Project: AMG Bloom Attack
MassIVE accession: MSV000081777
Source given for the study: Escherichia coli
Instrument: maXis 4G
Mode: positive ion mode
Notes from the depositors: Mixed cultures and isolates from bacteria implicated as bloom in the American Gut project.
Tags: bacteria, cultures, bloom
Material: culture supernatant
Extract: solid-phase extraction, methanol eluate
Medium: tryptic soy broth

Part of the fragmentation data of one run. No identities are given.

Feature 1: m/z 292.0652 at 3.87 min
120.0288	100
166.0152	75
121.0317	15
127.0573	8
167.0179	5
148.9959	4
130.9924	3
168.0115	3
208.9927	2
220.0318	2
110.0019	2
128.0617	2
246.0799	2
209.0712	2
274.0766	2
292.0664	2

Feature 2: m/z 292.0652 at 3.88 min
120.0293	100
166.0153	91
167.0181	16
127.0576	11
121.0307	4
148.9973	3

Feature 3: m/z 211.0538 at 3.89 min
211.0539	100
86.0595	14
183.0705	6
98.0198	5
138.0659	3
143.9342	3
154.0089	2
161.9353	2
166.9413	2
97.0602	2
153.9115	2
193.0728	2
155.0885	2
84.9240	2
97.0198	1
125.9239	1
127.0325	1
164.8082	1
192.0191	1
175.0175	1
167.9825	1
172.9534	1
158.9310	1
155.9837	1
164.9134	1
188.9526	1

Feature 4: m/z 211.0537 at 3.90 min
211.0544	100
86.0596	14
183.0728	5
98.0168	5
154.0038	2
168.0752	2
127.0738	2
138.0666	2
154.9987	2
165.0375	1
184.0586	1
155.0726	1
156.0141	1
109.0075	1
115.0369	1
133.9108	1
141.0422	1
135.0583	1
169.8945	1
205.9057	1
165.0970	1
193.9972	1
194.8967	1
116.9351	1
125.9312	1
185.0658	1
192.9646	1
193.9159	1

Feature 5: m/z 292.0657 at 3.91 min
166.0166	100
120.0287	87
167.0197	20
121.0329	14
80.9131	12
178.0156	12
232.9725	12
135.9517	11
286.0286	11
119.0072	10
283.8681	10
292.0687	10
86.0603	10
109.0506	9
74.8996	8
193.9431	8
102.9687	8
218.9552	8
148.9985	7
167.0485	7
247.9074	7
233.0542	7
130.9907	6
244.9929	6
134.0358	6
206.0458	6
122.9460	5
155.0038	5

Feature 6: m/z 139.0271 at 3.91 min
139.0273	100
121.0220	43
109.0319	22
96.0273	18
122.0315	11
120.9879	10
98.9215	9
110.0372	7
108.0222	6
102.9995	5

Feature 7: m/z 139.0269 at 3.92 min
139.0245	100
121.0231	19
81.9885	12
116.9206	7
122.0190	7
109.0185	7
128.9323	7
93.0291	6
119.9915	6
115.9552	6
135.9631	3

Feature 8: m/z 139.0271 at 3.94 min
139.0263	100
121.0169	35
111.0433	12
84.0143	10
95.0043	8

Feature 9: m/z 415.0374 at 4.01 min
119.0350	100
135.0239	19
120.0374	13
107.0385	3
129.0002	2
133.0103	2

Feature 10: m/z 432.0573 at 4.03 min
119.0354	100
135.0238	57
281.0227	19
107.0410	14
232.9772	11
120.0367	11
415.0362	11
147.0001	8
136.0283	7
416.0461	6
119.0024	6
110.9989	5
129.0037	4
241.9699	4
81.0003	4
107.0140	4
91.0151	4
342.0703	4
118.9860	3
176.0060	3
299.9880	3
84.9896	3
429.5084	3
278.9700	3
375.9907	3
102.0036	3
103.0108	3
116.9332	3

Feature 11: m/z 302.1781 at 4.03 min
302.1811	100
102.0471	12
109.0606	11
167.0114	10
88.0367	10
130.0059	9
82.9782	8
258.1650	8
204.9300	8
93.0312	7
187.0063	7
284.0471	7
231.8954	6
239.3030	6
240.8894	6
106.0401	6
108.0419	5
148.0263	5
245.0090	5
272.9991	5
266.0542	4

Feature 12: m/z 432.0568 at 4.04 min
119.0356	100
135.0240	41
281.0186	23
107.0398	13
415.0340	11
129.0031	10
430.5155	8
136.0301	8
263.0138	7
105.0264	6
120.0233	6
232.9955	5
199.0297	5
103.0096	5
231.8419	5
117.0168	4
211.0556	4
414.9759	4
182.0513	4
147.0046	4
206.9725	4
288.0076	4
353.3147	4
221.0112	4
110.9961	4
218.0357	4
300.0696	4
284.0128	3

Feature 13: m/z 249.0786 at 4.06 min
249.0778	100
135.0225	29
168.9773	19
202.9374	16
215.9420	14
102.9294	13
162.9985	13
180.9950	13
177.9857	12
205.0298	12
131.9877	11
208.9632	11
98.9314	10
107.0407	10
122.0415	9
120.0201	9
206.0799	8
210.9075	8
170.9831	7
205.9928	7
141.0094	6
164.0235	5
247.0842	5
231.1185	4

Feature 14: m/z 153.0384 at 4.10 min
153.0396	100
135.0314	29
131.9210	20
120.0173	14
99.0040	13
139.9777	12
123.0435	11
131.9408	11
110.0248	10
118.8944	7

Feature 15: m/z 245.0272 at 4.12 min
245.0266	100
120.0318	28
119.0316	21
124.0364	20
217.0446	15
98.9383	13
154.0013	11
168.9822	10
208.9182	10
174.0599	9
187.9460	9
205.9992	9
172.0353	8
199.0594	8
218.0514	8
159.0530	8
182.9743	8
110.0114	8
191.1034	8
174.9834	7
203.0105	7
132.9835	7
143.9364	7
203.9813	6
207.0518	6
161.9331	5
84.9239	5

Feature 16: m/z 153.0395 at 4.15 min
153.0382	100
135.0359	16
116.9412	13
131.9984	12
123.0415	12
148.9004	12
110.0049	10
111.0344	10
118.8910	10
133.8739	9
109.0166	9
80.9994	8
107.0175	8
110.0275	8
134.0019	7

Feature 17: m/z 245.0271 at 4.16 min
245.0282	100
120.0312	53
124.0356	19
154.0117	17
122.0547	13
101.0268	12
96.0024	11
221.9174	10
240.8993	10
97.9527	9
128.9333	9
154.9230	9
180.9351	9
86.0584	9
187.0409	9
152.9172	9
205.9978	9
102.9234	8
169.0167	8
202.1286	8
120.0098	7
143.9352	7
217.0093	7
143.0184	7
133.9213	7
239.0383	7
204.9135	5
185.0506	4

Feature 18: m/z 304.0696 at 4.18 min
149.9964	100
104.0109	61
132.9784	18
102.0108	14
155.0809	9
245.0203	7
244.9942	6
256.0703	6
258.0701	6
268.9384	6
106.0076	5
285.0621	5
243.9715	5
85.0665	4
98.0229	4
86.0579	4
280.9346	4
146.9176	4
151.0037	3
262.0255	3
276.7607	3
301.9731	3
132.9488	3
260.9700	3
192.9180	3
244.9606	3
156.0801	3
203.9126	3

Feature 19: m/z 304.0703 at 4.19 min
149.9963	100
104.0093	63
132.9770	25
256.0861	15
155.0759	14
85.0642	8
244.9796	8
111.0403	7
158.0203	6
222.0047	6
258.0810	6
146.9395	5
187.8783	5
98.0139	5
106.0055	5
150.9788	5
284.3445	5
81.0362	5
110.0239	5
155.9984	5
171.9730	5
187.0103	5
283.2768	5
86.9807	4
167.0063	4
142.8775	4
180.0993	4
257.0608	4

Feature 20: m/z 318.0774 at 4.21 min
120.0326	100
166.0194	76
272.0086	17
174.0218	15
274.9871	15
83.0520	14
266.8445	14
167.0167	13
82.0406	13
214.9169	12
120.0074	12
112.0405	10
119.0237	10
178.0078	10
81.0336	10
164.9685	10
193.9905	10
147.0155	9
192.9430	9
271.8461	9
251.9593	9
84.9250	8
229.0599	8
288.9840	8
164.8575	7
149.9970	7
162.0418	7
270.0743	7

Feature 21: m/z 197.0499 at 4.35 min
197.0479	100
98.0192	11
154.0150	10
169.0642	10
91.0230	8
173.0657	7
124.0611	5
102.0663	5
143.9213	4
186.0134	4
116.9388	4
121.0574	4
172.9756	4
178.0096	4
180.0298	4
125.0380	3
125.0681	3
142.0861	3
153.9740	3
155.0262	3
109.0234	3
184.9918	3
139.9465	3
191.0679	3
117.8712	2

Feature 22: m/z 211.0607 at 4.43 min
211.0608	100
86.0625	22
183.0772	10
154.0179	6
98.0186	4
130.9655	3
99.0214	3
114.0422	3
141.9751	2
83.0610	2
195.0508	2
108.0011	2
87.0631	2
138.0729	2
193.0871	2
155.0134	1
168.0245	1
193.0570	1
153.0077	1
138.0207	1
168.0120	1
137.9839	1
184.0830	1
182.0379	1

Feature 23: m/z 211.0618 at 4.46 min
211.0611	100
86.0613	21
183.0749	7
154.0125	6
98.0175	4
167.0873	4
161.9429	4
138.0776	3
114.0456	2
188.9439	2
141.0471	2
83.0523	2
129.9233	2
148.0554	2
193.8591	2
125.0207	1
153.0062	1
186.9846	1
137.9949	1
194.0314	1
74.8983	1

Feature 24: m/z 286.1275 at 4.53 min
86.0633	100
132.0502	69
116.0261	14
133.0549	13
110.0305	12
87.0637	10
155.0818	6
165.0504	6
202.9473	5
95.0520	4
171.0057	4
95.0221	4
186.9549	4
268.9969	4
137.0791	3
240.1448	3
251.0437	3
173.8889	3
154.0009	3
223.0163	3
82.0165	3
97.9503	3
164.8616	3
85.0678	3
173.0376	3
276.8717	3
282.9555	3
132.0237	2

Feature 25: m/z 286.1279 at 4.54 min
132.0515	100
86.0631	77
155.0835	15
116.0213	7
95.0487	7
284.1902	5
156.0883	5
110.0269	4
251.0622	4
77.0073	3
214.0413	3
130.0313	3
226.8321	3
81.0445	3
196.9453	3
268.1279	3
87.0604	3
268.0177	3
85.0676	2
145.0143	2
233.1124	2
263.0168	2
137.0775	2
133.0482	2
233.9799	2
134.0547	2
200.9769	2
111.0263	2

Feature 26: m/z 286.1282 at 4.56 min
86.0637	100
132.0521	98
245.0274	14
110.0273	12
116.0285	11
243.0410	10
223.0625	8
155.9959	7
178.0672	7
146.9400	7
87.0661	6
114.0512	6
151.9232	6
155.0846	6
181.0876	6
251.0617	6
262.0183	6
278.3392	6
184.0813	6
174.0455	5
200.9807	5
240.1409	5
85.0683	5
128.0511	5
214.9856	5
252.0679	5
235.0257	4
240.9058	4

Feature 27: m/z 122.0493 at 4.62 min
105.0291	100
122.0485	24
106.0314	13
79.0234	5
103.0139	3
87.9894	2

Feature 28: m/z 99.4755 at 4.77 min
96.9742	100
86.9717	17
87.9680	16
95.9731	14
78.9686	10
87.9892	10
80.9746	9
88.9706	6

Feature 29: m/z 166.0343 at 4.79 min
166.0355	100
124.0408	90
143.9431	17
84.9299	16
139.0699	12
125.9363	11
125.0368	10
134.0303	8
97.9572	7
121.0352	7
147.9842	7
126.0227	7
147.0287	6
100.9534	5
129.9326	5
131.9931	5
122.0344	5
148.9581	5
161.0290	4

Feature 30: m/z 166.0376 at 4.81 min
166.0361	100
124.0425	43
143.9452	23
84.9287	17
108.0229	13
123.0391	9
103.0154	8
147.0360	8
91.0214	8
148.0308	8
96.0429	8
139.0712	7
102.9362	7
120.0404	7
126.0081	6
125.0281	5

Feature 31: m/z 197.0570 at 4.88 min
197.0567	100
98.0236	21
124.0649	14
154.0199	13
133.0019	9
107.0447	9
127.0398	8
143.8931	8
172.8786	8
157.9763	7
113.0289	6
169.0693	6
98.0408	5
156.8685	5
169.9273	5
136.9920	5
146.0194	5
158.9675	5
141.0868	4
171.9192	4
176.8832	4
153.0073	2

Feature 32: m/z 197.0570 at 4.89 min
197.0569	100
98.0233	13
169.0732	11
124.0703	10
154.0129	9
143.9216	6
188.0584	5
153.0087	4
141.0897	4
174.9299	4
123.0438	4
125.9955	4
151.0321	3
110.0305	3
180.0381	3
113.9412	3
131.8994	3
128.0237	3
111.9899	3
74.9003	2
179.1135	2
190.9126	2

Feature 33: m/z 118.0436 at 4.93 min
118.0426	100
96.9961	10
76.9026	9
102.0475	6
114.9128	4
94.9077	3

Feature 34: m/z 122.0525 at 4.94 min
105.0313	100
122.0518	22
106.0323	8
79.0251	3
103.0185	3

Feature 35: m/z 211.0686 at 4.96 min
211.0691	100
98.0237	15
86.0647	13
154.0209	13
155.0305	5
183.0855	4
115.0229	4
95.0294	4
168.0191	4
156.0880	3
85.0090	3
113.0271	3
115.0562	3
138.0730	3
188.0188	3
87.0597	1

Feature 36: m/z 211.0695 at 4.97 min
211.0698	100
86.0658	13
98.0256	5
183.0863	4
155.0947	3
154.0217	3
156.0256	2
150.0028	2
194.0482	2
114.0513	2
143.0077	2
126.0344	2
153.0139	2
183.0653	2
84.9269	2
168.0314	2
75.0260	2
166.0602	2
169.8871	1
170.0684	1
193.0044	1
184.0602	1
184.0806	1
138.0764	1
136.8778	1
197.0148	1

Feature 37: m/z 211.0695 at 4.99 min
211.0694	100
86.0659	12
98.0228	7
183.0859	6
154.0221	4
114.0458	3
138.0777	2
155.0716	2
156.9263	2
138.0044	2
169.0233	2
188.9707	2
174.9797	2
99.0298	2
168.0342	2
194.0560	2
143.9379	2
175.0409	2
192.9822	2
131.9270	1
150.0487	1
113.0542	1
127.0313	1
127.0825	1
185.0995	1
100.0462	1
167.0003	1

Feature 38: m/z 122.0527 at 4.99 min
105.0323	100
122.0528	24
106.0353	9
103.0198	4
79.0236	4
93.0358	2

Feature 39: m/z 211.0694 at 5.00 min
211.0695	100
86.0642	19
183.0852	9
98.0260	7
87.0695	5
114.0522	5
111.0496	4
184.0861	4
154.0201	3
187.9386	3
138.0777	3
155.0959	2
187.9905	2
96.0126	2
194.0493	2
110.0178	2
84.9292	1
164.0117	1

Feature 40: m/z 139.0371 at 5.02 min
139.0354	100
121.0320	31
115.9889	12
125.9163	11
123.0339	10
80.0203	7

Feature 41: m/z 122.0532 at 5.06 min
105.0331	100
122.0522	16
106.0369	9
79.0269	3

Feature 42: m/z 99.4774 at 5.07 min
96.9751	100
95.9752	20
87.9783	14
86.9746	12
87.9951	8
74.9118	7

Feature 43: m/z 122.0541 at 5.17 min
105.0337	100
122.0545	23
106.0380	8
79.0260	4

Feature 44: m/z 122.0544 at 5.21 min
105.0337	100
122.0533	24
106.0352	7
103.0190	3
79.0268	3
109.9850	2
98.9075	2

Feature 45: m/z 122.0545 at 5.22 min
105.0333	100
122.0570	24
79.0275	6
106.0398	4
95.0166	3
79.0063	2

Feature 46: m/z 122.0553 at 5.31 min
105.0343	100
122.0541	26
106.0348	5
79.0317	3
103.0184	3
105.0755	2

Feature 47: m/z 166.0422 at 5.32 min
124.0450	100
166.0436	20
137.0691	16
148.0373	14
149.0228	14
125.0301	13
135.0319	12
125.0476	11
139.0773	10
140.0050	10
162.9521	10
139.0392	8
120.9470	8
143.9443	8
161.9523	7
147.0332	7
126.0242	6
124.1608	4

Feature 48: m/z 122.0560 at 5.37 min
105.0347	100
122.0587	18
79.0277	6
103.0199	3

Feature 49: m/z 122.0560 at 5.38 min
105.0350	100
122.0554	31
106.0376	9
79.0287	6

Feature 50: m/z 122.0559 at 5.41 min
105.0351	100
122.0571	23
106.0369	8
105.0084	5
79.0279	3

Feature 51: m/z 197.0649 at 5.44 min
197.0650	100
154.0244	14
169.0760	14
98.0259	10
141.0968	8
128.9443	6
136.0551	6
151.9330	6
153.0889	6
124.0709	5
152.0097	5
138.0131	5
135.0495	4
125.0789	4
190.8642	4
152.0512	4
167.0649	4
169.0537	4
151.0248	3
162.9514	3
